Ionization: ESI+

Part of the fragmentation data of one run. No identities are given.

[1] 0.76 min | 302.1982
'81.0722','3'|'91.0512','2'|'95.0741','3'|'97.0615','2'|'101.0304','1'|'102.0927','15'|'103.0942','4'|'118.0784','3'|'123.1189','11'|'124.1047','3'
'129.0894','2'|'155.1081','2'|'156.0759','2'|'156.9557','2'|'163.1470','2'|'172.0959','3'|'179.1113','2'|'184.0480','4'|'187.0216','3'|'198.9993','2'
'201.0361','3'|'224.0728','2'|'246.0148','2'|'246.0760','3'|'246.1472','2'|'256.0729','4'|'258.9839','2'|'274.9316','2'|'285.1371','1'|'302.1986','100'

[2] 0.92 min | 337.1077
'98.0600','4'|'121.0913','4'|'132.0804','6'|'151.1139','8'|'161.0098','8'|'171.0392','5'|'207.0282','6'|'211.0893','5'|'228.0703','6'|'234.8709','5'
'278.0683','7'|'279.0332','5'|'292.9368','4'|'294.9693','6'|'299.1046','3'|'307.1066','5'|'322.1186','6'|'335.2204','7'|'337.1077','100'

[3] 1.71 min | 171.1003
'84.9590','7'|'95.0878','11'|'110.0670','12'|'115.0396','10'|'129.0220','9'|'137.0885','9'|'155.1015','7'|'168.0873','12'|'171.0988','100'

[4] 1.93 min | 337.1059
'94.0722','7'|'97.0682','6'|'109.0708','11'|'110.1017','7'|'120.0800','8'|'133.0873','7'|'194.9803','5'|'219.1511','4'|'228.0602','7'|'246.0966','6'
'247.0491','5'|'253.9773','4'|'255.1316','5'|'261.1099','5'|'269.1165','6'|'272.9172','5'|'272.9674','8'|'292.9169','5'|'314.1417','5'|'335.0772','11'
'337.1063','100'

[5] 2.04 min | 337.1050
'104.0716','8'|'121.0983','5'|'125.0276','5'|'126.0531','9'|'135.0854','7'|'138.9688','10'|'218.8889','4'|'220.9647','11'|'239.1318','7'|'250.0696','7'
'284.8870','7'|'291.1295','5'|'292.1316','6'|'293.1138','8'|'319.2954','9'|'337.1091','100'

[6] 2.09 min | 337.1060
'137.0589','7'|'158.9958','7'|'188.9709','6'|'193.0806','9'|'194.9852','6'|'213.0834','6'|'220.0494','5'|'234.9371','8'|'246.9176','5'|'250.8757','5'
'301.0396','7'|'312.0850','11'|'317.1605','5'|'319.1681','4'|'321.2462','6'|'331.2019','5'|'335.1106','7'|'335.1900','7'|'335.2219','7'|'337.1054','100'

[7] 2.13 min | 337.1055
'176.9992','4'|'192.1018','3'|'193.0439','7'|'223.0111','5'|'303.2788','3'|'313.2084','4'|'314.9783','3'|'318.1053','5'|'319.2088','4'|'321.1608','4'
'326.8848','4'|'337.1060','100'

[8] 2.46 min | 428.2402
'89.0620','3'|'108.0796','3'|'122.0807','100'|'123.0806','6'|'136.0779','9'|'160.0964','3'|'164.0410','3'|'164.0739','7'|'166.0900','3'|'181.1001','8'
'182.0792','11'|'183.0852','6'|'194.1217','4'|'215.1321','4'|'229.1644','4'|'236.1644','3'|'239.1467','3'|'276.1314','3'|'285.1457','56'|'286.1509','13'
'293.0696','4'|'300.1612','3'|'307.1661','6'|'339.9406','4'|'341.0614','3'|'342.0888','3'|'360.7260','4'|'362.6740','3'|'363.1960','3'|'367.1561','3'
'412.1221','3'|'412.6607','3'|'416.2158','5'|'416.4969','4'|'426.1929','4'|'428.2420','96'

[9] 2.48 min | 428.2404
'98.0978','7'|'111.0461','6'|'116.9931','4'|'122.0812','100'|'123.0839','8'|'129.0588','7'|'133.1114','5'|'164.0717','14'|'166.0775','6'|'177.0502','5'
'182.0837','25'|'183.0873','6'|'194.1177','4'|'198.1258','6'|'215.0527','4'|'215.1218','4'|'242.0495','5'|'263.1567','7'|'267.1335','4'|'282.0974','6'
'285.1456','22'|'288.1277','4'|'300.0581','4'|'301.1589','4'|'326.0804','7'|'335.2846','4'|'341.1099','4'|'344.1634','4'|'349.6710','4'|'382.1606','5'
'383.0421','4'|'409.1225','4'|'412.1779','6'|'421.0490','4'|'426.1128','4'|'428.2400','64'

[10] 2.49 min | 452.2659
'110.9765','9'|'112.0297','6'|'120.0806','9'|'134.0574','4'|'144.0605','12'|'146.0825','15'|'170.1083','9'|'179.0697','7'|'196.0896','10'|'203.0549','6'
'216.0293','5'|'229.0795','6'|'249.1597','6'|'255.0536','10'|'257.0743','12'|'258.1313','6'|'259.0626','9'|'266.1148','7'|'267.0829','8'|'275.1327','7'
'285.1992','9'|'295.8973','9'|'302.2128','8'|'313.0794','7'|'314.2115','10'|'319.2318','9'|'320.1343','9'|'326.1100','7'|'329.1344','6'|'332.1001','10'
'335.6508','12'|'350.1480','6'|'387.1197','7'|'434.2519','6'|'450.1524','10'|'452.2625','100'

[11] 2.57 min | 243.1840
'81.0663','3'|'102.0924','19'|'111.0779','2'|'121.0992','4'|'123.1167','8'|'125.0976','2'|'125.1244','2'|'126.1173','1'|'128.1089','3'|'136.0865','2'
'148.0839','2'|'157.1079','2'|'160.9905','3'|'161.0349','3'|'165.0864','2'|'169.0870','3'|'176.1042','3'|'179.0037','3'|'181.0622','2'|'188.0740','2'
'199.9996','2'|'213.0573','2'|'219.0529','3'|'232.0507','3'|'236.0498','3'|'240.1530','1'|'243.1821','100'

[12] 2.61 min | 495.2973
'98.0949','4'|'100.0747','7'|'101.0771','3'|'112.1094','8'|'117.0708','3'|'131.0507','4'|'144.0876','3'|'149.0614','3'|'155.1208','6'|'166.0784','4'
'178.0849','4'|'179.1207','3'|'210.0461','3'|'211.0798','5'|'212.1704','3'|'213.0903','6'|'225.0651','3'|'225.0927','15'|'226.0871','4'|'238.0828','3'
'252.1478','3'|'253.0860','3'|'270.1075','3'|'294.0818','4'|'321.1325','3'|'364.6794','4'|'368.1919','3'|'393.0549','3'|'397.1075','3'|'416.8375','4'
'421.1966','3'|'422.1834','3'|'466.2696','5'|'478.2668','5'|'493.2881','3'|'495.2971','100'

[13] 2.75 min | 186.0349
'79.0217','11'|'100.9977','11'|'116.9772','9'|'121.0024','13'|'122.0078','12'|'123.0801','7'|'127.1062','12'|'139.0160','56'|'141.0151','12'|'144.0232','17'
'162.0317','9'|'162.9672','14'|'162.9971','12'|'163.0205','59'|'164.0268','5'|'181.0276','100'|'182.0329','16'

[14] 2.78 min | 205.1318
'87.0487','1'|'97.0650','1'|'106.9952','1'|'119.0114','1'|'159.9836','1'|'161.1217','1'|'163.0194','3'|'166.9055','1'|'176.8670','1'|'178.0754','1'
'178.1212','30'|'178.8333','1'|'179.1217','3'|'180.8318','1'|'181.0113','2'|'182.0276','2'|'196.1299','6'|'196.1606','1'|'197.1210','1'|'198.1350','1'
'205.1327','100'

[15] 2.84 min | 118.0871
'87.0470','11'|'89.0614','19'|'98.9711','5'|'118.0864','100'

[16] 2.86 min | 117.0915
'75.9338','10'|'81.0796','18'|'84.9354','9'|'87.0440','24'|'89.0607','24'|'93.0375','12'|'98.9754','13'|'117.0926','100'

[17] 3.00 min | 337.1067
'83.0860','6'|'87.0991','5'|'93.0708','4'|'101.0571','6'|'104.0694','6'|'124.0848','6'|'132.0113','6'|'149.9848','4'|'163.0765','5'|'182.9990','7'
'196.9640','4'|'203.1725','4'|'209.0804','10'|'219.0750','6'|'219.0958','6'|'236.1056','6'|'249.1850','4'|'250.1206','6'|'254.9318','5'|'259.0359','6'
'261.0385','6'|'272.0074','6'|'278.2193','6'|'285.1451','9'|'290.0649','4'|'290.2165','6'|'295.1537','6'|'307.0721','7'|'314.0211','8'|'319.0239','6'
'330.0031','5'|'334.1745','4'|'335.1871','6'|'335.2613','5'|'337.1049','100'

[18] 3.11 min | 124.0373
'122.8834','5'|'123.0815','6'|'124.0365','100'|'124.0812','24'

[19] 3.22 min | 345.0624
'116.9883','5'|'120.0794','4'|'133.9591','4'|'139.0000','4'|'142.9104','6'|'161.0894','5'|'216.1239','3'|'220.9211','3'|'223.0807','5'|'228.0379','3'
'228.1723','3'|'243.0212','3'|'257.0413','4'|'259.9705','3'|'260.1459','4'|'267.1165','7'|'272.0292','4'|'273.0442','8'|'274.0484','3'|'283.0186','2'
'284.0354','6'|'292.0067','2'|'298.8811','4'|'301.0387','6'|'303.0557','4'|'315.1635','4'|'317.1411','4'|'321.8592','3'|'326.1920','6'|'330.0352','29'
'330.3691','2'|'331.0497','4'|'337.0086','4'|'343.1183','3'|'343.2668','4'|'345.0618','100'

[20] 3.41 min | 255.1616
'119.0868','8'|'130.0789','10'|'135.1099','9'|'137.0953','17'|'138.9079','11'|'151.1445','5'|'173.9852','31'|'184.1338','5'|'186.0045','15'|'187.0215','7'
'192.9795','6'|'195.1400','100'|'195.1818','25'|'196.1497','6'|'205.0597','13'|'210.1580','12'|'213.1943','7'|'231.0340','7'|'237.1460','13'|'240.1565','6'

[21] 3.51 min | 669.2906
'85.0990','11'|'88.9478','14'|'109.0698','14'|'113.9619','75'|'114.9620','15'|'131.9725','97'|'158.9764','11'|'190.9495','17'|'205.0635','13'|'206.0723','16'
'211.9339','93'|'213.9708','11'|'215.0738','11'|'229.9390','63'|'231.9415','12'|'239.1128','12'|'241.1251','13'|'249.1447','12'|'250.9774','12'|'259.1345','38'
'277.1482','52'|'278.1469','12'|'300.1617','20'|'305.2143','13'|'332.8564','16'|'375.1067','21'|'376.1133','11'|'377.0959','12'|'377.1165','12'|'378.1354','18'
'380.1246','74'|'393.1399','14'|'398.1312','100'|'399.1275','15'|'403.1302','30'|'413.1447','12'

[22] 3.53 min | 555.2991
'120.9566','100'|'138.9656','14'|'146.0733','6'|'151.1113','5'|'173.0984','4'|'182.0596','5'|'187.1389','8'|'211.1300','5'|'289.1481','57'|'290.0540','4'
'291.1554','6'|'335.1897','6'|'339.2195','6'|'342.1095','5'|'359.1574','4'|'362.0531','8'|'367.1736','11'|'478.8124','7'|'480.2028','3'|'520.3359','5'
'521.3141','6'|'527.4543','7'|'552.0776','6'

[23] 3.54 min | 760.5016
'104.0711','29'|'494.3478','100'|'495.3516','30'|'496.3564','7'

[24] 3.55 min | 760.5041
'102.0561','3'|'104.0716','22'|'105.0722','4'|'109.0220','2'|'165.0330','2'|'290.9213','2'|'359.1341','2'|'397.3146','2'|'494.3478','100'|'495.3529','30'
'496.3416','3'

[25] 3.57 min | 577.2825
'120.9454','9'|'142.9445','30'|'163.1389','9'|'180.1124','7'|'291.1373','8'|'308.1707','7'|'308.7867','7'|'309.8699','4'|'311.0310','8'|'311.1290','100'
'312.1340','21'|'313.1112','7'|'313.1328','9'|'451.2914','5'

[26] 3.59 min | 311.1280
'84.0459','7'|'99.0451','9'|'139.0725','6'|'139.1069','8'|'142.9359','35'|'144.9422','9'|'145.0990','5'|'154.0499','9'|'167.0310','8'|'175.1528','10'
'192.1572','6'|'211.1482','9'|'251.1283','8'|'311.1292','100'

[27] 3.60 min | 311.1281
'94.0743','11'|'107.0876','10'|'123.0825','8'|'123.1156','9'|'142.9402','26'|'173.1020','5'|'194.9496','8'|'195.1427','11'|'201.1312','8'|'217.1578','7'
'237.1526','8'|'253.1845','8'|'261.1855','5'|'293.1670','5'|'293.2185','7'|'311.1270','100'

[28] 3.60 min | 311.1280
'100.0559','9'|'142.9302','13'|'142.9426','19'|'149.0558','14'|'149.0923','6'|'151.1121','6'|'160.9534','9'|'169.1239','11'|'172.1174','7'|'179.1121','10'
'189.1116','7'|'207.1397','17'|'213.1102','7'|'233.1516','20'|'242.0742','12'|'249.1507','6'|'252.3010','7'|'259.1923','7'|'275.1646','7'|'311.1245','100'

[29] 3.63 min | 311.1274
'109.0639','7'|'124.0867','7'|'142.9364','52'|'160.9503','6'|'163.1115','12'|'179.1690','12'|'184.1212','10'|'185.0990','7'|'193.1304','10'|'197.1250','14'
'211.1341','7'|'232.0836','7'|'251.1306','10'|'253.1788','9'|'267.2654','5'|'295.2292','6'|'309.1812','8'|'311.1294','100'

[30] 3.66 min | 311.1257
'95.0508','6'|'99.0804','4'|'133.0993','5'|'141.1267','4'|'142.9401','12'|'155.0675','4'|'169.0760','5'|'191.1042','4'|'195.1356','6'|'209.1240','4'
'221.1622','5'|'227.1723','2'|'235.0924','5'|'236.1262','3'|'237.1131','17'|'239.1806','3'|'255.1016','6'|'278.1880','4'|'279.2318','4'|'293.1717','7'
'294.1812','5'|'295.1322','4'|'295.1795','4'|'311.1285','100'

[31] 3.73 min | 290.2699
'109.1006','1'|'120.9548','2'|'147.0829','1'|'171.1130','2'|'186.2217','4'|'198.2193','12'|'199.2240','2'|'224.2386','9'|'225.2428','2'|'254.2541','3'
'255.2568','1'|'272.2558','4'|'273.2595','2'|'290.2714','100'

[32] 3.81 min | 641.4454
'97.0634','4'|'119.0877','6'|'122.1018','4'|'123.0715','4'|'129.0715','3'|'133.1056','9'|'135.0809','5'|'135.1203','8'|'141.0925','5'|'146.1062','3'
'147.1234','4'|'149.1359','3'|'159.1139','4'|'163.1515','5'|'179.1419','4'|'187.1450','3'|'187.9305','4'|'189.1614','3'|'197.9962','4'|'199.9798','12'
'201.1585','3'|'211.1533','6'|'229.1925','8'|'231.1668','3'|'231.2082','3'|'241.2011','5'|'243.2097','4'|'247.1668','4'|'261.1905','8'|'262.1904','5'
'263.1966','3'|'269.0954','4'|'298.8929','5'|'339.2669','3'|'357.2807','100'|'358.2799','12'

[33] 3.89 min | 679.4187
'99.0355','5'|'147.0784','6'|'169.0794','5'|'226.0235','5'|'229.1830','4'|'232.0267','3'|'299.1153','3'|'321.1698','3'|'374.4033','2'|'413.2705','100'
'414.2672','15'|'414.2830','13'|'416.7155','2'|'431.2723','10'|'509.2475','3'|'509.3297','3'|'528.1237','3'|'612.2633','3'

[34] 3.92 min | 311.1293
'111.0810','9'|'123.0806','6'|'142.9387','54'|'144.9307','4'|'166.1682','7'|'203.1342','5'|'237.1258','11'|'267.1657','7'|'311.1283','100'

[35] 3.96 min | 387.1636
'101.0591','8'|'109.0617','15'|'133.1067','13'|'136.9032','8'|'136.9212','30'|'147.0292','6'|'154.9254','9'|'161.1359','11'|'172.9479','33'|'190.9594','19'
'208.9581','21'|'235.9752','11'|'246.9090','13'|'261.1688','14'|'323.1158','9'|'341.1321','100'|'343.1221','5'|'344.8697','8'|'353.2490','9'|'359.1448','25'
'367.2483','8'|'377.1404','11'|'377.1734','10'

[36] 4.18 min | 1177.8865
'161.1332','3'|'175.1486','3'|'195.1378','3'|'215.1797','4'|'243.2119','2'|'247.1715','3'|'261.1850','2'|'275.2013','3'|'321.2580','3'|'339.2680','7'
'340.2722','2'|'357.2806','100'|'358.2840','24'|'359.2870','3'|'375.2912','7'|'767.5830','3'|'785.5942','32'|'786.5967','15'|'787.5992','3'

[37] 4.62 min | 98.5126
'87.0045','100'|'95.0123','16'|'96.0101','26'

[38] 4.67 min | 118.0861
'117.0141','7'|'117.9601','11'|'118.0865','100'

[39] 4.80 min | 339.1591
'97.1002','3'|'113.0580','4'|'142.9378','20'|'143.9383','3'|'155.1268','3'|'164.1084','2'|'283.2322','3'|'301.1984','3'|'337.1113','8'|'337.1984','6'
'339.1601','100'

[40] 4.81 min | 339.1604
'131.0689','4'|'142.9384','26'|'144.9343','10'|'157.0858','7'|'160.9500','4'|'167.0779','4'|'183.0949','2'|'183.1389','3'|'212.1673','3'|'219.2206','5'
'303.1963','3'|'312.9864','2'|'337.0984','6'|'337.1523','3'|'337.1798','4'|'339.1627','100'
